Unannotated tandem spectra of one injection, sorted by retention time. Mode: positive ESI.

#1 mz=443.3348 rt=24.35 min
               m/z Relative intensity
=====================================
          443.3339              1.000
          344.2335              0.044
          261.1319              0.056
          190.1548              0.103
          187.1476              0.058
          173.1192              0.066
          162.1036              0.050
          137.0712              0.070
          117.0590              0.068
          107.0465              0.070

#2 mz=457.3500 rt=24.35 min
               m/z Relative intensity
=====================================
          457.3492              1.000
          421.3428              0.060
          346.2490              0.071
          275.1768              0.085
          263.1617              0.105
          258.1240              0.066
          239.1497              0.080
          185.1149              0.103
          148.9605              0.076
           93.0697              0.082

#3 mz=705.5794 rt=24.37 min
               m/z Relative intensity
=====================================
          705.5796              1.000
          703.6868              0.049
          611.4046              0.045
          368.0683              0.043
          301.2131              0.045
          242.9255              0.045
          186.1266              0.051
          177.1133              0.041
           91.9800              0.045
           90.9779              0.095

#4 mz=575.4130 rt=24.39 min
               m/z Relative intensity
=====================================
          575.4128              1.000
          573.5143              0.118
          446.3770              0.079
          298.2483              0.087
          225.1463              0.067
          204.0811              0.073
          195.1054              0.073
          184.1117              0.077
          135.1022              0.065
          129.9906              0.094

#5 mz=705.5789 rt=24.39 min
               m/z Relative intensity
=====================================
          705.5789              1.000
          703.6923              0.032
          703.5954              0.031
          272.2457              0.029
          229.1050              0.023
          228.9525              0.025
          199.1295              0.030
           96.9888              0.031
           91.9820              0.028
           90.9776              0.024

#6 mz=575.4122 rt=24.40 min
               m/z Relative intensity
=====================================
          575.4153              1.000
          573.5201              0.134
          321.2472              0.095
          307.1560              0.075
          267.1836              0.081
          250.1127              0.107
          211.1375              0.095
          206.1033              0.077
          198.1250              0.077
           72.9841              0.227

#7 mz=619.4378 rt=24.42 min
               m/z Relative intensity
=====================================
          619.4375              1.000
          617.5818              0.089
          503.4448              0.061
          322.2510              0.072
          266.1987              0.063
          241.1822              0.061
          211.1309              0.059
          199.1304              0.092
          107.0851              0.067
           83.0870              0.059

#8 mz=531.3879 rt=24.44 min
               m/z Relative intensity
=====================================
          531.3887              1.000
          460.3891              0.068
          392.3286              0.088
          385.3621              0.063
          323.2442              0.058
          296.2371              0.064
          282.2216              0.068
          265.1843              0.061
          134.0966              0.072
          120.0449              0.068

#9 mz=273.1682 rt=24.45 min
               m/z Relative intensity
=====================================
          273.1683              1.000
          205.0449              0.107
          191.0816              0.061
          190.9946              0.066
           91.0528              0.053

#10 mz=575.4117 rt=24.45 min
               m/z Relative intensity
=====================================
          575.4120              1.000
          573.5240              0.133
          462.4045              0.071
          391.3170              0.066
          365.3040              0.058
          348.2641              0.058
          338.3128              0.072
          308.2412              0.075
          196.1117              0.066
          127.0377              0.074

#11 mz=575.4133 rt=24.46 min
               m/z Relative intensity
=====================================
          575.4131              1.000
          573.5193              0.101
          469.3231              0.070
          439.3331              0.064
          376.2619              0.083
          322.2511              0.062
          313.2670              0.066
          297.2396              0.083
          185.1108              0.087
          102.1267              0.085

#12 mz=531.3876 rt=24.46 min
               m/z Relative intensity
=====================================
          531.3867              1.000
          529.4508              0.082
          329.1693              0.042
          294.2234              0.039
          270.9732              0.042
          242.1781              0.044
          202.1108              0.047
          176.9961              0.053
          158.9642              0.042
           90.9791              0.085

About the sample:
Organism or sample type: Pseudomonas aeruginosa
Mass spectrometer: timsTOF Pro
Extract: methanol
Material: bacterial cell pellet
Medium: LB medium
Strain: isolate CH4528
Method: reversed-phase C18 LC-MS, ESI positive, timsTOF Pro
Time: grown to OD600 about 2
Title: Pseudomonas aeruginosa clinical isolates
